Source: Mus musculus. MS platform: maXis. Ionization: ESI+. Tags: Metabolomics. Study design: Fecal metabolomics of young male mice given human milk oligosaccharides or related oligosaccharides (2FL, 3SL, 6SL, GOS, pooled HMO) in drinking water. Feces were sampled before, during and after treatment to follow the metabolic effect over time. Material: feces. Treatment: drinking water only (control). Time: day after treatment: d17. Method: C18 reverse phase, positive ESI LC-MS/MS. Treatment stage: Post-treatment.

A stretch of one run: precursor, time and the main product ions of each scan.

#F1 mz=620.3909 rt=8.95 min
1) 117.0890|205
2) 133.0846|190
3) 331.9518|256
4) 393.9697|210
5) 455.9874|199
6) 475.9873|224
7) 477.9836|220
8) 539.9999|1000
9) 558.0128|324
10) 620.3876|695

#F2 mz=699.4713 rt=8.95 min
1) 89.0599|16
2) 117.0895|27
3) 133.0840|25
4) 144.0805|16
5) 389.2486|22
6) 447.2876|28
7) 448.2929|18
8) 461.2808|15
9) 639.7582|14
10) 699.4715|1000

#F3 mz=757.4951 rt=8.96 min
1) 101.0963|21
2) 117.0905|24
3) 175.1310|31
4) 389.2474|21
5) 389.2527|22
6) 447.2879|28
7) 505.3363|36
8) 535.3523|35
9) 728.4882|42
10) 757.4956|1000

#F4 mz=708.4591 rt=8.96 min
1) 89.0618|54
2) 117.0912|90
3) 261.1251|53
4) 404.2284|61
5) 437.2335|63
6) 649.0936|83
7) 653.4254|77
8) 670.4479|56
9) 706.4624|172
10) 708.4561|1000

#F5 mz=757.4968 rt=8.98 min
1) 108.0847|27
2) 115.0749|34
3) 117.0901|58
4) 593.3856|33
5) 697.4579|32
6) 697.7924|59
7) 728.4872|35
8) 728.9954|61
9) 755.4331|28
10) 757.4961|1000

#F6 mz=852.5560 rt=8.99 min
1) 108.0854|27
2) 117.0893|22
3) 157.1172|21
4) 175.1338|27
5) 233.1742|27
6) 505.3326|30
7) 621.4033|18
8) 695.4187|20
9) 849.1752|25
10) 852.5572|1000

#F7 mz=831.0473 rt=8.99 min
1) 99.0840|21
2) 108.0847|19
3) 117.0919|34
4) 118.0960|18
5) 137.1059|20
6) 215.1459|15
7) 447.2921|22
8) 771.5114|19
9) 802.0592|16
10) 831.0447|1000

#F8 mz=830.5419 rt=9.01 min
1) 117.0901|21
2) 175.1323|20
3) 448.2858|16
4) 651.3806|16
5) 767.4767|16
6) 771.1633|21
7) 786.1757|22
8) 786.8396|24
9) 801.5500|17
10) 830.5429|1000

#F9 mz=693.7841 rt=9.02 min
1) 117.0907|43
2) 133.0902|46
3) 505.3353|36
4) 593.3675|37
5) 623.4246|43
6) 634.7607|40
7) 651.4103|37
8) 691.0771|61
9) 692.0880|47
10) 693.7820|1000

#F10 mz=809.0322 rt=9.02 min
1) 117.0879|31
2) 233.1698|27
3) 389.2509|25
4) 491.2784|23
5) 772.5206|25
6) 779.5254|35
7) 786.5036|21
8) 795.5416|21
9) 807.5045|23
10) 809.0324|1000

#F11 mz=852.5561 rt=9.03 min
1) 108.0845|51
2) 117.0912|46
3) 157.0992|47
4) 186.1191|40
5) 233.1764|42
6) 433.2397|44
7) 447.2914|49
8) 505.3684|41
9) 823.5466|46
10) 852.5551|1000

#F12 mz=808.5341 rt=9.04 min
1) 103.0374|17
2) 108.0852|23
3) 117.0905|20
4) 175.1323|20
5) 233.1730|24
6) 375.1975|21
7) 433.2364|20
8) 447.2937|21
9) 491.2789|21
10) 808.5328|1000
